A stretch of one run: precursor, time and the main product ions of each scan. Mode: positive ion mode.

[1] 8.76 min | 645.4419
{"mzs": [263.259,342.307,343.314,369.350,383.202,401.225,459.277,460.277,589.357,645.445], "intensities": [2,3,4,6,2,1,2,2,6,100]}

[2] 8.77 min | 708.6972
{"mzs": [59.062,88.113,409.333,411.346,465.397,491.406,519.442,547.479,673.591,708.694], "intensities": [7,13,8,21,7,22,19,7,6,100]}

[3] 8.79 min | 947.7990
{"mzs": [59.063,88.114,503.371,701.534,865.688,887.614,911.720,912.733,947.790], "intensities": [2,2,1,1,2,1,2,2,100]}

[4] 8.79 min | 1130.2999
{"mzs": [267.000,281.049,341.018,355.069,371.100,429.088,445.120,503.108,519.138,1130.289], "intensities": [2,3,4,11,13,7,10,2,3,100]}

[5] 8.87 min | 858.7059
{"mzs": [184.074,547.466,561.443,575.504,613.473,672.620,793.546,823.681,841.690,858.705], "intensities": [6,6,5,4,4,6,6,6,22,100]}

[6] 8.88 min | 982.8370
{"mzs": [88.112,601.523,603.525,623.483,667.506,881.703,900.698,922.708,929.731,947.743], "intensities": [71,36,39,44,31,41,56,24,24,100]}

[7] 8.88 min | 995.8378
{"mzs": [309.298,310.309,311.314,891.571,908.704,908.730,910.716,935.643,935.722,995.834], "intensities": [4,6,6,9,5,3,5,3,5,100]}

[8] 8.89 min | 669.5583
{"mzs": [287.275,301.216,339.289,340.290,367.332,369.351,370.336,633.575,634.582,669.555], "intensities": [3,5,4,4,3,55,7,3,54,100]}

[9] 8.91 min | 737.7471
{"mzs": [88.114,264.268,579.539,614.625,632.631,650.645,702.573,720.518,735.387,737.747], "intensities": [29,4,1,2,19,8,2,1,1,100]}

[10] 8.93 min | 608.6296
{"mzs": [88.115,268.298,286.314,309.278,340.361,590.617,591.368,591.575,608.631], "intensities": [2,25,3,2,8,38,2,5,100]}

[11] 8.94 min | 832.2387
{"mzs": [221.084,266.999,281.051,341.017,355.069,415.035,429.086,503.104,577.124,832.236], "intensities": [6,2,11,4,31,4,5,6,3,100]}

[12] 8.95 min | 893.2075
{"mzs": [281.048,341.019,355.066,356.063,429.097,430.096,549.487,637.474,808.581,893.201], "intensities": [6,5,12,5,4,10,5,5,7,100]}

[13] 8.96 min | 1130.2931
{"mzs": [266.998,281.050,341.017,355.069,371.101,429.087,445.119,503.102,519.133,1130.288], "intensities": [2,4,4,13,17,8,12,2,3,100]}

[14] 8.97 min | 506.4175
{"mzs": [88.114,102.129,116.085,116.144,446.156,506.417], "intensities": [76,22,3,100,23,84]}

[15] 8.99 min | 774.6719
{"mzs": [88.114,184.076,369.340,460.382,575.502,689.581,756.576,756.623], "intensities": [100,94,13,17,23,9,9,10]}

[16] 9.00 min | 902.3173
{"mzs": [88.114,843.613,880.746,902.315], "intensities": [40,1,1,100]}

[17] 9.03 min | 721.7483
{"mzs": [59.063,88.113,369.352,370.353,580.540,622.644,634.640,686.605,704.583,721.750], "intensities": [73,44,66,91,35,23,17,22,31,100]}

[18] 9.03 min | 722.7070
{"mzs": [59.062,369.350,425.358,463.374,477.391,505.428,547.473,561.489,705.585,722.703], "intensities": [27,41,46,16,19,16,12,16,13,100]}

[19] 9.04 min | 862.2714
{"mzs": [550.474,564.461,571.470,588.471,597.480,780.555,826.685,826.728,827.698,862.262], "intensities": [9,9,3,7,3,5,4,3,17,100]}

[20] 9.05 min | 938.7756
{"mzs": [311.238,575.503,576.504,577.511,601.515,621.483,623.500,647.503,903.742,938.769], "intensities": [3,9,6,5,17,7,7,7,89,100]}

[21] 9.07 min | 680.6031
{"mzs": [147.117,161.132,277.215,367.335,369.351,495.263,551.325,607.391,645.558,663.452], "intensities": [2,3,3,15,100,4,5,7,38,24]}

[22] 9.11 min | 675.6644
{"mzs": [360.353,640.628,658.639,675.662], "intensities": [19,100,2,14]}

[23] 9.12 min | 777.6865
{"mzs": [88.113,89.116,369.351,370.351,660.664,678.681,711.569,717.459,717.597,777.693], "intensities": [16,3,1,1,1,1,1,1,1,100]}

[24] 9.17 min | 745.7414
{"mzs": [88.078,88.114,184.072,369.350,370.356,679.603,685.438,687.572,728.599,745.738], "intensities": [2,37,2,3,4,1,2,4,4,100]}

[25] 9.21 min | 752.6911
{"mzs": [59.064,88.081,88.113,392.295,750.290,752.684], "intensities": [1,1,23,1,1,100]}

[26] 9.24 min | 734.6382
{"mzs": [184.072,366.207,369.352,461.361,551.495,609.247,671.568,699.626,716.625,734.634], "intensities": [8,3,27,5,27,3,7,4,6,100]}

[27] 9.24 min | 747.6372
{"mzs": [59.063,88.113,89.117,184.074,524.458,681.626,687.557,687.587,689.576,747.634], "intensities": [6,9,3,2,2,5,2,3,4,100]}

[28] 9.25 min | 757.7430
{"mzs": [83.087,100.113,184.072,337.239,338.243,397.296,688.570,696.585,697.587,757.740], "intensities": [2,22,2,5,4,1,1,1,14,100]}

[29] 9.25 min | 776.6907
{"mzs": [88.113,184.074,577.507,577.541,591.367,640.617,716.448,758.545,758.609,776.680], "intensities": [20,2,3,2,3,5,2,2,3,100]}

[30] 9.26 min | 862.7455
{"mzs": [549.486,563.463,565.480,575.501,577.516,589.480,591.493,617.512,845.718,862.740], "intensities": [14,17,19,13,5,29,9,7,13,100]}

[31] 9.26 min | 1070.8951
{"mzs": [413.264,663.448,680.617,687.558,1053.787,1070.889], "intensities": [46,12,54,2,3,100]}

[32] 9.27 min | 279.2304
{"mzs": [88.113,98.977,149.023,158.995,159.033,201.047,205.087,219.056,219.091,279.233], "intensities": [3,100,32,32,92,16,4,19,30,12]}

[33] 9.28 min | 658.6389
{"mzs": [360.355,369.349,440.382,640.625,641.595,658.645], "intensities": [18,11,3,100,2,85]}

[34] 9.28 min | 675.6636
{"mzs": [360.352,640.626,658.637,675.664], "intensities": [15,100,2,11]}

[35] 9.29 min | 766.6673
{"mzs": [88.113,100.113,102.129,184.075,367.331,369.349,370.354,581.538,681.624,766.673], "intensities": [12,1,7,1,1,1,1,1,1,100]}

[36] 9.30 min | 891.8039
{"mzs": [261.221,262.223,573.485,574.489,577.515,578.521,599.498,600.506,838.735,856.745], "intensities": [4,2,5,11,11,18,10,17,8,100]}

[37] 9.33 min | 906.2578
{"mzs": [221.085,281.052,295.104,341.018,355.070,415.036,429.088,503.107,889.232,906.254], "intensities": [9,11,4,13,28,3,40,5,4,100]}

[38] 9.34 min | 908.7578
{"mzs": [221.085,341.017,355.069,356.070,357.068,429.088,430.089,431.086,597.483,599.502], "intensities": [44,54,93,49,56,100,75,99,91,92]}

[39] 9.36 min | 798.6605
{"mzs": [149.025,184.073,391.283,499.379,501.394,525.394,575.501,713.580,781.646,798.655], "intensities": [3,2,13,3,13,15,47,4,2,100]}

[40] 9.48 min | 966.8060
{"mzs": [429.090,577.520,603.536,605.545,629.551,647.499,649.521,675.529,931.772,949.712], "intensities": [4,9,36,7,12,8,8,7,100,6]}

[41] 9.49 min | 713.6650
{"mzs": [411.347,412.349,439.376,440.381,467.411,468.410,495.441,496.444,524.476,552.504], "intensities": [13,17,62,100,14,24,13,35,17,49]}

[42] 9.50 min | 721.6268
{"mzs": [59.063,184.076,439.371,451.220,467.415,521.455,580.531,580.565,595.352,721.618], "intensities": [4,4,11,13,10,6,8,5,3,100]}

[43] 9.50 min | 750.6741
{"mzs": [88.113,451.379,477.391,479.405,493.420,507.438,549.486,577.509,577.537,591.531], "intensities": [100,18,32,17,15,10,63,12,9,10]}

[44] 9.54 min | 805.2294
{"mzs": [223.062,281.048,297.089,341.016,355.072,371.101,429.087,445.122,500.688,805.223], "intensities": [32,43,26,34,72,65,29,38,47,100]}

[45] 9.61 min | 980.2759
{"mzs": [221.084,281.051,295.103,341.018,355.069,415.036,429.088,503.106,963.250,980.273], "intensities": [9,17,4,10,19,6,27,24,5,100]}

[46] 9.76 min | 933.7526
{"mzs": [59.063,771.641,848.679,873.684,875.709,898.790,916.780,930.709], "intensities": [11,6,100,34,19,6,4,6]}

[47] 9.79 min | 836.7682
{"mzs": [88.114,523.469,549.487,551.502,563.462,575.498,577.514,605.551,819.693,836.762], "intensities": [24,2,6,2,1,1,20,3,1,100]}

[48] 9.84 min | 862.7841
{"mzs": [88.113,547.472,549.484,551.500,575.502,577.516,589.477,603.531,845.718,862.777], "intensities": [24,1,5,4,18,10,1,7,4,100]}

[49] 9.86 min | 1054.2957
{"mzs": [221.084,281.051,341.018,355.069,415.036,429.088,503.106,577.125,1037.264,1054.289], "intensities": [9,14,7,27,5,19,18,6,8,100]}

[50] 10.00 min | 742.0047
{"mzs": [576.841,577.851,659.925,706.667,739.632,742.006], "intensities": [1,28,12,1,1,100]}

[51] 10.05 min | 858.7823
{"mzs": [559.473,561.487,563.503,573.487,575.503,585.487,587.502,599.502,601.517,841.728], "intensities": [15,100,11,18,6,6,19,65,7,36]}

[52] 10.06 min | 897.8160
{"mzs": [261.222,576.506,597.486,598.490,599.501,600.504,601.518,602.520,862.734,880.743], "intensities": [6,9,38,63,63,93,43,67,14,100]}

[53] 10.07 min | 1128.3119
{"mzs": [221.084,281.051,295.103,341.018,355.070,429.088,503.107,577.125,1111.288,1128.310], "intensities": [7,9,4,5,20,22,10,3,8,100]}

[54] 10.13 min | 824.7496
{"mzs": [523.470,524.469,525.479,526.481,549.478,550.483,551.490,578.512,579.513,824.747], "intensities": [7,10,9,11,7,12,11,11,7,100]}

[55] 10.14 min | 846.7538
{"mzs": [263.236,547.467,549.482,573.482,575.497,601.513,603.528,811.712,829.721,846.747], "intensities": [11,75,100,82,76,78,8,8,45,76]}

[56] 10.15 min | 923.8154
{"mzs": [575.503,576.506,601.518,602.521,624.506,625.518,626.521,649.518,650.521,906.759], "intensities": [28,52,57,95,37,37,71,18,57,100]}

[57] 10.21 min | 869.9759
{"mzs": [88.114,89.123,236.233,264.276,587.592,588.588,782.563,852.656], "intensities": [18,5,8,15,4,4,100,16]}

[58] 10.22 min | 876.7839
{"mzs": [575.495,576.500,577.504,578.510,579.517,601.507,602.511,603.514,859.753,876.779], "intensities": [4,11,15,15,11,7,12,10,12,100]}

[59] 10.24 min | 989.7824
{"mzs": [281.052,355.073,371.097,429.081,445.114,888.748,904.735,907.787,929.708,953.719], "intensities": [3,7,5,4,3,2,100,2,4,2]}

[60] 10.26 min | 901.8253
{"mzs": [600.503,601.509,602.516,603.523,604.528,605.537,606.541,627.523,628.526,884.765], "intensities": [36,77,100,75,76,24,19,12,13,84]}

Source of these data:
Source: Rattus norvegicus
Material: plasma
Method: RP LC-QTOF
Data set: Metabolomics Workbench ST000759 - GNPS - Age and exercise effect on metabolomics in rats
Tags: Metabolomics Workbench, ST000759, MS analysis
